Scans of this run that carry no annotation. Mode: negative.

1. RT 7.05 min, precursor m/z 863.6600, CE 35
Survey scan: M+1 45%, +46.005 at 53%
96.092 (28), 100.075 (24), 137.094 (32), 140.946 (34), 141.166 (35), 155.086 (40), 185.802 (35), 186.089 (38), 201.112 (79), 225.838 (41), 255.232 (80), 267.739 (48), 281.247 (430), 282.250 (52), 301.094 (51), 327.685 (40), 599.414 (92), 613.517 (52), 730.609 (43), 799.454 (50), 863.657 (999)

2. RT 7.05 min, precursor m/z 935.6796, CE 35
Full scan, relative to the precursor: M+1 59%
268.242 (871), 281.248 (988), 342.357 (933), 354.949 (840), 689.563 (906), 891.901 (999)

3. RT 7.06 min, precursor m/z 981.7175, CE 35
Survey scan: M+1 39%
100.933 (145), 118.847 (169), 139.827 (213), 255.231 (999), 263.932 (253), 547.728 (271), 633.263 (286), 656.946 (295), 731.848 (289), 913.537 (273), 971.710 (266)

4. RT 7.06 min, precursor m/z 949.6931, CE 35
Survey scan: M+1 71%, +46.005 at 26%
107.986 (63), 124.833 (75), 125.096 (263), 129.055 (227), 135.958 (94), 170.998 (102), 181.054 (106), 186.821 (116), 197.785 (109), 203.115 (121), 225.112 (301), 243.123 (183), 255.232 (609), 281.247 (291), 555.389 (191), 567.225 (157), 763.607 (519), 765.554 (146), 819.631 (999), 949.687 (571)

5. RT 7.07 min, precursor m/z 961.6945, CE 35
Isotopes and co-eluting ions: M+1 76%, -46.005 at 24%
99.983 (485), 102.887 (600), 111.891 (525), 137.861 (741), 171.834 (823), 425.987 (853), 499.889 (999), 569.521 (933), 614.888 (989), 677.031 (956)

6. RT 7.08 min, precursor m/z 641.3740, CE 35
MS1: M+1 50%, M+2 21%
109.869 (212), 119.160 (199), 149.942 (192), 400.225 (193), 465.270 (574), 506.322 (370), 507.319 (379), 535.871 (210), 597.368 (999)

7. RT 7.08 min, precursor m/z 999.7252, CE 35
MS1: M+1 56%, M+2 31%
99.907 (165), 175.037 (291), 191.854 (283), 246.156 (347), 255.232 (999), 260.260 (318), 281.247 (452), 315.331 (320), 407.407 (343), 863.660 (631)

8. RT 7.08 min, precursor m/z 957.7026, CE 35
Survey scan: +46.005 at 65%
125.097 (577), 144.871 (415), 255.232 (591), 274.154 (512), 294.901 (543), 321.922 (503), 450.724 (627), 505.454 (556), 680.956 (554), 957.701 (999)

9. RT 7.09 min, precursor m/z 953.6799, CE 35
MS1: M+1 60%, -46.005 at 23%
99.000 (153), 102.105 (189), 106.946 (196), 170.205 (280), 205.918 (291), 255.231 (582), 281.247 (330), 304.102 (305), 324.978 (317), 520.887 (309), 815.828 (327), 819.637 (424), 871.827 (343), 887.622 (771), 909.644 (999)

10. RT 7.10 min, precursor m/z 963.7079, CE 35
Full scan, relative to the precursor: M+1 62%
124.889 (360), 128.083 (358), 144.841 (354), 146.093 (383), 163.039 (406), 209.932 (462), 253.219 (437), 255.232 (999), 257.856 (469), 258.866 (435), 264.987 (465), 281.246 (644), 470.728 (492), 480.516 (595), 582.267 (470)

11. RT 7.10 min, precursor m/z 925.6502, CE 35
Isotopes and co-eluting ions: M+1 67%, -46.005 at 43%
96.966 (472), 107.023 (544), 124.838 (803), 255.231 (968), 343.682 (999), 387.458 (989)

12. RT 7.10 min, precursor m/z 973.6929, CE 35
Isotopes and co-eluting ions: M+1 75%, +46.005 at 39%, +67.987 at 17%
101.089 (179), 121.920 (235), 124.872 (229), 156.048 (307), 255.231 (474), 281.246 (999), 414.444 (333), 795.560 (648), 973.694 (407)

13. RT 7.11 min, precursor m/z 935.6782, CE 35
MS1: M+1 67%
106.917 (536), 126.115 (585), 133.097 (543), 173.018 (646), 208.889 (889), 210.200 (663), 349.895 (953), 643.020 (999)

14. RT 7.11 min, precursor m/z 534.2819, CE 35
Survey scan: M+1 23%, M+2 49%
166.087 (999), 239.264 (983), 311.982 (972), 314.061 (902), 373.204 (898)

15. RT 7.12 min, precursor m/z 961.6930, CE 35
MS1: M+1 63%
263.043 (457), 281.248 (999), 293.211 (604), 295.162 (523), 516.693 (540), 614.316 (537)

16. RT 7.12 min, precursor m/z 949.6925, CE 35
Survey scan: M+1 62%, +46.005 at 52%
100.915 (83), 105.077 (72), 106.850 (77), 106.963 (101), 125.096 (215), 129.055 (258), 167.849 (124), 181.122 (125), 195.897 (109), 225.112 (266), 243.122 (159), 255.231 (677), 277.195 (131), 281.247 (719), 327.074 (193), 499.363 (207), 555.391 (147), 581.402 (171), 639.342 (162), 683.999 (126), 763.606 (454), 819.631 (999), 830.808 (142), 855.189 (169), 949.684 (823)

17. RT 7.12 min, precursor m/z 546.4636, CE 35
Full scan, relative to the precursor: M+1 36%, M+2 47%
107.018 (200), 110.874 (229), 201.118 (251), 288.733 (226), 290.709 (224), 327.793 (219), 363.380 (219), 385.946 (235), 408.120 (259), 434.473 (264), 482.296 (697), 500.308 (999)

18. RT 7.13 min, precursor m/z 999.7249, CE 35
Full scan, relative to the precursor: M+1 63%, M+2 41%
110.898 (74), 120.888 (89), 148.841 (93), 169.123 (184), 255.232 (999), 279.231 (125), 281.247 (144), 297.242 (273), 316.324 (117), 542.089 (158), 574.479 (122), 999.710 (629)

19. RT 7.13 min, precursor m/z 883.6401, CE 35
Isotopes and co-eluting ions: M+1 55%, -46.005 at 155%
98.901 (158), 151.146 (252), 173.134 (277), 207.048 (303), 221.792 (267), 329.122 (313), 484.707 (327), 705.497 (999), 776.113 (320), 784.675 (372)

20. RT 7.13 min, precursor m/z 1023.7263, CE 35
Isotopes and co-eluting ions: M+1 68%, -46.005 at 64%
107.045 (358), 159.925 (478), 168.037 (487), 196.050 (536), 257.847 (583), 281.247 (999), 297.241 (667), 628.482 (549), 747.926 (576), 892.058 (540), 900.702 (601), 901.343 (608)

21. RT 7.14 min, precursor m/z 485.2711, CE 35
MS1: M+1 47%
87.010 (89), 94.090 (92), 100.933 (415), 106.986 (101), 115.920 (287), 116.928 (880), 124.058 (93), 153.022 (410), 196.239 (97), 379.719 (99), 485.271 (999)

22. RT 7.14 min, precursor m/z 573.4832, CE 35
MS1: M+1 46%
103.959 (503), 134.872 (629), 139.060 (531), 189.978 (514), 221.225 (566), 425.719 (520), 527.342 (999), 531.241 (615)

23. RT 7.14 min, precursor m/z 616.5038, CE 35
200.018 (36), 250.088 (32), 291.205 (37), 375.238 (158), 383.976 (36), 436.679 (38), 462.285 (141), 478.898 (36), 480.295 (999), 529.532 (38), 549.743 (36), 552.338 (38), 554.312 (95), 570.345 (704)

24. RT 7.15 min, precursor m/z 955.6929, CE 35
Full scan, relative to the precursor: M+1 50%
107.009 (75), 107.049 (71), 112.985 (99), 171.102 (142), 195.204 (106), 200.146 (103), 212.235 (110), 255.232 (247), 270.312 (113), 280.827 (117), 281.247 (176), 283.929 (134), 378.436 (117), 440.167 (130), 569.302 (143), 571.495 (130), 776.553 (137), 777.545 (162), 819.633 (281), 887.618 (999), 909.645 (576)

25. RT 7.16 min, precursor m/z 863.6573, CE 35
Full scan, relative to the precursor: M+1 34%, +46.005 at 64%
92.085 (26), 102.053 (32), 115.947 (39), 133.837 (39), 201.113 (60), 281.247 (377), 490.009 (57), 513.433 (68), 860.139 (64), 863.658 (999)

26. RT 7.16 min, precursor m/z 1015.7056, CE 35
145.898 (527), 180.118 (609), 267.258 (620), 278.940 (718), 281.207 (642), 376.127 (668), 414.971 (660), 631.563 (727), 644.804 (687), 721.576 (760), 734.195 (772), 776.733 (999), 817.065 (691), 913.689 (720), 937.926 (734)

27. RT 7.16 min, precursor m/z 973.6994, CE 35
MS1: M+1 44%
105.143 (99), 108.007 (110), 116.110 (127), 148.182 (153), 193.990 (169), 225.775 (191), 281.247 (634), 294.268 (178), 317.741 (236), 415.409 (229), 795.562 (251), 843.633 (999), 973.697 (235)

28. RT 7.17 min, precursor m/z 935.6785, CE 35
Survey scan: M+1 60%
115.076 (495), 117.861 (542), 226.954 (701), 227.201 (986), 246.900 (703), 281.247 (857), 381.020 (762), 381.830 (999)

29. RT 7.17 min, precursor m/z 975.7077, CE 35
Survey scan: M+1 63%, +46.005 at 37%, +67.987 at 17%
104.056 (85), 106.993 (116), 106.997 (102), 109.039 (107), 122.075 (89), 125.096 (171), 126.976 (108), 141.111 (107), 193.120 (130), 243.123 (137), 255.232 (177), 281.247 (999), 294.957 (164), 303.969 (147), 327.322 (155), 525.377 (185), 567.732 (176), 571.307 (159), 572.844 (175), 771.844 (172), 789.620 (247), 845.646 (740), 931.221 (172), 975.702 (520)

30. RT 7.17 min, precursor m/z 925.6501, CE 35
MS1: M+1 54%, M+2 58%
94.971 (408), 170.206 (753), 188.783 (864), 195.058 (789), 197.876 (837), 202.185 (794), 289.111 (822), 610.672 (901), 633.555 (999)

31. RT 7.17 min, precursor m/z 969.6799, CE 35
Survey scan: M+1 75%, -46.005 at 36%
145.982 (749), 153.879 (703), 166.994 (865), 172.138 (973), 181.060 (754), 199.066 (923), 253.722 (853), 285.874 (969), 498.548 (999)

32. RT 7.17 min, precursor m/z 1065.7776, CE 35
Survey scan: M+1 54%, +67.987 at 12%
107.048 (519), 122.152 (582), 129.172 (571), 132.924 (617), 142.976 (535), 143.089 (696), 158.187 (619), 212.202 (816), 326.900 (828), 368.294 (825), 391.766 (954), 455.181 (999), 634.889 (849)

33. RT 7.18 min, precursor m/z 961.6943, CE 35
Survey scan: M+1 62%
99.113 (140), 107.060 (151), 107.141 (163), 153.869 (215), 157.996 (220), 161.048 (237), 171.805 (285), 209.952 (275), 253.216 (999), 255.232 (362), 281.247 (752), 293.210 (725), 325.745 (291), 328.952 (281), 329.688 (264), 581.377 (360), 584.853 (313)

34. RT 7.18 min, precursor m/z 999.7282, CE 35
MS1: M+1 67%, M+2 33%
107.964 (83), 117.849 (92), 137.145 (97), 255.232 (999), 295.154 (135), 295.225 (271), 297.242 (202), 343.104 (145), 406.117 (167), 562.386 (152), 937.957 (153)

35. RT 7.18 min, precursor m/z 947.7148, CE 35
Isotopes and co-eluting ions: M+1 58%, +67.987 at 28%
97.937 (142), 114.033 (191), 125.097 (315), 204.146 (249), 255.232 (557), 281.247 (999), 327.052 (275), 414.214 (347), 523.684 (339), 619.624 (306), 677.379 (321), 730.758 (352), 763.604 (706), 819.632 (696)

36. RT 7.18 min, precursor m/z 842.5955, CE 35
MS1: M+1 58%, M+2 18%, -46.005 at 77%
122.062 (363), 134.852 (381), 169.898 (511), 187.999 (549), 304.850 (545), 355.192 (617), 360.077 (560), 595.539 (556), 648.814 (611), 706.497 (999), 781.195 (589), 796.568 (640)

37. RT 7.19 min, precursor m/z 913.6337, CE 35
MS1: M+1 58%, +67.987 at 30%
103.068 (69), 103.947 (63), 115.864 (76), 120.103 (83), 128.904 (95), 171.172 (98), 204.073 (103), 207.102 (129), 209.770 (110), 225.112 (234), 281.247 (533), 339.123 (111), 348.053 (131), 358.951 (119), 581.403 (247), 650.397 (129), 845.648 (654), 867.600 (287), 913.636 (999)

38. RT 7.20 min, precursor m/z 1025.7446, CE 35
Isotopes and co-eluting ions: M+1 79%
106.906 (326), 110.896 (504), 255.232 (563), 281.248 (999), 312.178 (592), 603.732 (664)

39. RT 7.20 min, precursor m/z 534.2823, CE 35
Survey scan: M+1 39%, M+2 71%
108.959 (999), 112.885 (782), 209.180 (970), 216.835 (908), 296.827 (889), 341.415 (867), 382.346 (857)

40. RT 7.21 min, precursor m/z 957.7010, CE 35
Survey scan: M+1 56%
109.140 (284), 147.957 (389), 169.815 (414), 244.302 (371), 255.232 (483), 280.294 (441), 281.247 (574), 287.330 (465), 438.041 (478), 617.188 (487), 913.711 (764), 957.704 (999)

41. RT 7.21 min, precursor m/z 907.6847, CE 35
123.010 (400), 129.916 (430), 152.861 (460), 193.202 (500), 196.780 (511), 255.231 (789), 505.222 (628), 604.759 (559), 765.589 (659), 861.641 (999), 907.674 (722)

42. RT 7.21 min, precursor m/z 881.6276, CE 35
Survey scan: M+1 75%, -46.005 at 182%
134.918 (750), 149.824 (732), 226.750 (876), 260.280 (999)

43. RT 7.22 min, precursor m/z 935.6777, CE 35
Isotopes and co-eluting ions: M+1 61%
109.105 (394), 121.895 (495), 124.882 (527), 132.965 (529), 138.105 (578), 161.866 (522), 169.842 (644), 175.812 (679), 202.846 (576), 292.686 (692), 400.685 (663), 637.485 (764), 702.239 (999)

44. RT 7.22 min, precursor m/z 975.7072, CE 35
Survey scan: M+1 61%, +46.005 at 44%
104.857 (174), 116.853 (196), 120.962 (174), 124.146 (194), 156.981 (211), 201.843 (248), 281.247 (999), 327.074 (518), 334.799 (248), 382.713 (311), 499.928 (274), 789.622 (665), 811.104 (281), 845.645 (670), 975.705 (814)

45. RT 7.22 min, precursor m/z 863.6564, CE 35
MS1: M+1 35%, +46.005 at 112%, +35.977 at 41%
96.955 (57), 109.858 (59), 123.097 (74), 126.892 (72), 262.712 (98), 280.058 (97), 281.247 (233), 310.808 (111), 362.363 (98), 374.684 (108), 817.614 (181), 863.656 (999)

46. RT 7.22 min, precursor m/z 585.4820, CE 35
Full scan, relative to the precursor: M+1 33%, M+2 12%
84.943 (377), 139.006 (999), 378.987 (376), 379.237 (329), 453.451 (331), 459.761 (370)

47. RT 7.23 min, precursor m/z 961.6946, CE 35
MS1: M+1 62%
107.013 (143), 176.895 (134), 213.230 (141), 253.216 (999), 255.231 (182), 281.246 (247), 291.195 (236), 293.210 (474), 295.226 (326), 309.207 (181), 347.399 (199), 404.445 (170), 523.372 (173), 544.183 (215), 730.088 (181)

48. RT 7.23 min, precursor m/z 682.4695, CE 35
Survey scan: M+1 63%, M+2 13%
100.933 (813), 106.974 (61), 115.920 (537), 158.974 (999), 211.768 (56), 218.838 (53), 449.740 (58), 460.374 (56), 492.008 (70), 550.461 (57), 568.971 (58), 571.517 (63), 647.113 (57)

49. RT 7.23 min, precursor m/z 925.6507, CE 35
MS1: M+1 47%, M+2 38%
124.154 (592), 185.156 (770), 200.168 (785), 323.874 (787), 328.238 (891), 367.158 (806), 447.841 (763), 451.233 (924), 507.116 (999), 649.499 (873), 703.783 (867), 900.849 (800), 902.537 (813)

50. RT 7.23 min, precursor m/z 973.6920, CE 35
113.898 (359), 131.006 (469), 209.020 (490), 280.327 (568), 281.247 (617), 567.991 (691), 640.657 (742), 777.555 (919), 795.562 (999)

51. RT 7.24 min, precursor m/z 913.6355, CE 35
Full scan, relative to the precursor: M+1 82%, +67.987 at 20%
107.003 (101), 107.912 (87), 112.100 (93), 112.946 (95), 134.168 (119), 254.046 (141), 281.246 (458), 306.238 (160), 434.477 (166), 451.781 (144), 581.398 (166), 631.732 (163), 643.630 (150), 715.875 (162), 716.728 (165), 777.548 (246), 845.649 (454), 867.600 (443), 913.637 (999)

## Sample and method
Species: Homo sapiens
MS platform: Obitrap ID-X Tribrid
Decomposition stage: Fresh
Clinical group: deceased body donor
Time: 2-10 days (fresh, pre-placement)
Method: HILIC, negative ESI, metabolomics
Material: tibial bone
Project: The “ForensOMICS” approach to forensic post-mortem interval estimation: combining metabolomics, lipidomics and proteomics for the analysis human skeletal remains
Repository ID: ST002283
